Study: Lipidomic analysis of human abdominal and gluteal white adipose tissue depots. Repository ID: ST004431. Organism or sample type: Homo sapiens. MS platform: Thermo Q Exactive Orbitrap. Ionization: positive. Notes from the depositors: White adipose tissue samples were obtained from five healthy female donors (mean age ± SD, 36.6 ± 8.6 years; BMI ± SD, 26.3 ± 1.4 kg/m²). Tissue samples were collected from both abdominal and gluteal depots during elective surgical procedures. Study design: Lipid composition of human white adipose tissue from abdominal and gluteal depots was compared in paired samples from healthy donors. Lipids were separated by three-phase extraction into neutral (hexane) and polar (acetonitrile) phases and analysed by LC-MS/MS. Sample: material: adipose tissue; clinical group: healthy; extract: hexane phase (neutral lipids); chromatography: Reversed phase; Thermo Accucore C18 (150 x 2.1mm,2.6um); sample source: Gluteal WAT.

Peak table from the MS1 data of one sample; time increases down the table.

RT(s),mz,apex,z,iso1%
393,494.831,6.4e4,-,-
396,554.443,5.3e5,-,-
399,447.384,4.0e5,-,-
399,365.278,9.6e4,-,-
399,259.133,9.3e4,-,-
399,453.863,8.2e4,-,-
404,490.402,3.0e5,-,-
404,266.173,2.4e5,-,-
404,659.289,1.3e5,-,-
404,359.206,8.2e4,-,-
404,532.423,6.7e4,-,-
407,478.390,1.1e6,1,31
407,338.342,7.9e5,-,-
407,508.458,3.5e5,-,-
407,739.629,8.9e4,-,-
407,255.196,8.8e4,-,-
407,372.167,7.5e4,-,-
407,371.327,7.2e4,-,-
407,342.228,6.9e4,-,-
407,335.221,5.9e4,-,-
409,471.288,3.2e5,1,33
409,971.753,1.7e5,1,68
409,334.876,1.1e5,-,-
409,400.416,1.1e5,-,-
409,257.100,1.0e5,-,-
409,270.280,9.5e4,-,-
409,253.180,9.0e4,-,-
409,426.395,8.1e4,-,-
409,308.280,6.8e4,-,-
409,319.225,6.1e4,-,-
412,552.198,1.1e6,1,47
412,509.325,9.6e5,1,31
412,327.254,9.3e5,1,17
412,502.411,4.3e5,1,33
412,561.339,1.0e5,-,-
412,966.798,8.7e4,-,-
412,736.610,8.0e4,-,-
412,427.847,7.2e4,-,-
412,354.895,6.8e4,-,-
415,326.342,3.0e5,-,-
415,371.102,1.3e5,-,-
415,508.368,1.0e5,-,-
417,464.432,3.2e5,1,30
417,612.165,1.4e5,-,-
420,467.315,1.4e5,-,-
420,881.759,1.2e5,-,-
420,307.857,1.1e5,-,-
420,879.745,8.1e4,-,-
420,375.845,7.7e4,-,-
420,615.488,5.8e4,-,-
423,776.234,1.3e6,1,70
423,445.333,1.8e5,-,-
423,518.370,1.0e5,-,-
423,507.139,7.5e4,-,-
425,710.492,4.0e5,1,45
425,687.416,3.5e5,-,-
425,340.358,1.8e5,-,-
425,969.739,1.2e5,-,-
425,964.783,1.2e5,-,-
425,344.244,7.9e4,-,-
425,368.221,6.8e4,-,-
425,504.861,6.3e4,-,-
428,568.459,5.8e5,1,37
428,420.406,3.7e5,1,27
428,907.777,9.1e4,-,-
428,712.609,7.8e4,-,-
431,424.898,1.5e5,-,-
431,403.379,1.2e5,-,-
431,341.233,7.8e4,-,-
431,325.201,7.7e4,-,-
431,396.908,6.8e4,-,-
431,836.736,6.3e4,-,-
433,447.316,1.7e5,-,-
433,447.322,1.4e5,-,-
433,536.433,1.2e5,-,-
433,362.291,9.0e4,-,-
433,464.896,7.6e4,-,-
433,327.217,6.7e4,-,-
436,510.357,3.6e5,1,38
436,505.353,9.0e4,-,-
436,458.349,7.8e4,-,-
439,537.314,9.3e5,1,35
439,931.644,1.1e5,-,-
439,866.779,7.2e4,-,-
439,302.233,7.1e4,-,-
441,915.670,1.1e6,1,65
441,582.372,6.8e5,-,-
441,366.374,4.4e5,-,-
441,554.341,3.8e5,-,-
441,469.295,1.5e5,-,-
441,376.379,1.5e5,-,-
441,289.180,1.5e5,-,-
441,492.368,9.7e4,-,-
441,314.278,5.5e4,-,-
444,859.607,2.3e5,1,66
444,359.353,1.2e5,-,-
444,322.187,7.4e4,-,-
444,554.419,7.2e4,-,-
446,414.431,3.0e5,1,34
446,492.885,9.1e4,-,-
446,916.795,7.5e4,-,-
446,668.547,7.4e4,-,-
446,315.273,6.5e4,-,-
446,499.080,6.4e4,-,-
449,448.392,5.2e5,-,-
449,371.280,7.6e4,-,-
449,645.468,6.5e4,-,-
449,616.460,6.2e4,-,-
449,411.173,6.1e4,-,-
452,431.353,3.4e5,-,-
452,427.379,3.3e5,-,-
452,444.406,2.2e5,-,-
452,376.307,2.1e5,-,-
452,472.438,1.9e5,-,-
452,556.366,1.4e5,1,52
452,696.477,1.2e5,-,-
452,754.655,7.5e4,-,-
452,261.222,7.3e4,-,-
452,342.228,7.2e4,-,-
452,561.319,7.1e4,-,-
452,270.280,7.0e4,-,-
454,649.403,4.0e5,-,-
454,425.364,3.4e5,1,29
454,618.350,1.2e5,-,-
454,492.443,1.0e5,-,-
454,642.473,7.6e4,-,-
454,906.777,7.5e4,-,-
454,644.494,6.0e4,-,-
457,307.191,4.6e5,-,-
457,916.673,4.3e5,-,-
457,325.238,7.1e4,-,-
457,865.770,7.0e4,-,-
460,929.685,2.0e5,-,-
460,638.472,6.7e4,-,-
462,372.137,1.2e5,-,-
462,747.536,8.0e4,-,-
462,443.833,6.7e4,-,-
462,513.420,6.7e4,-,-
465,470.421,1.4e5,-,-
465,508.427,8.3e4,-,-
465,275.201,5.4e4,-,-
468,499.320,7.0e5,1,34
470,388.255,1.2e5,-,-
470,352.358,1.1e5,-,-
470,314.278,6.3e4,-,-
473,433.366,3.0e5,-,-
473,411.384,1.9e5,-,-
473,261.112,7.9e4,-,-
473,545.383,7.3e4,-,-
473,686.498,6.9e4,-,-
473,429.124,5.6e4,-,-
476,540.428,5.1e5,1,31
476,452.411,3.2e5,-,-
476,317.886,1.2e5,-,-
476,257.137,6.9e4,-,-
476,513.390,6.6e4,-,-
476,780.672,6.0e4,-,-
478,395.289,1.3e5,-,-
478,483.843,8.9e4,-,-
478,911.660,7.9e4,-,-
481,850.253,9.0e5,1,87
481,355.285,7.7e5,1,23
481,694.461,5.4e5,-,-
481,530.443,2.9e5,1,33
481,328.257,1.0e5,-,-
481,558.474,9.5e4,-,-
481,598.507,6.4e4,-,-
484,546.490,1.9e5,-,-
484,385.874,1.1e5,-,-
484,686.183,9.1e4,-,-
484,424.203,6.3e4,-,-
486,536.469,1.9e5,-,-
486,419.353,1.4e5,-,-
486,333.301,9.3e4,-,-
486,328.322,8.1e4,-,-
486,726.024,7.5e4,-,-
486,312.226,7.2e4,-,-
486,287.242,7.1e4,-,-
486,479.263,6.4e4,-,-
486,316.285,5.8e4,-,-
489,467.318,2.7e5,-,-
489,520.437,1.3e5,-,-
489,374.064,7.4e4,-,-
489,494.831,5.6e4,-,-
492,475.380,2.2e5,1,40
492,371.102,9.5e4,-,-
492,517.904,9.2e4,-,-
492,261.093,6.2e4,-,-
492,443.833,6.1e4,-,-
492,371.328,5.7e4,-,-
494,497.362,2.6e5,1,36
497,582.475,3.1e5,-,-
497,447.384,1.8e5,-,-
497,328.358,7.1e4,-,-
497,269.175,6.4e4,-,-
500,569.365,2.3e5,1,39
500,476.309,8.0e4,-,-
500,362.867,6.5e4,-,-
500,795.728,5.6e4,-,-
502,450.347,4.4e5,-,-
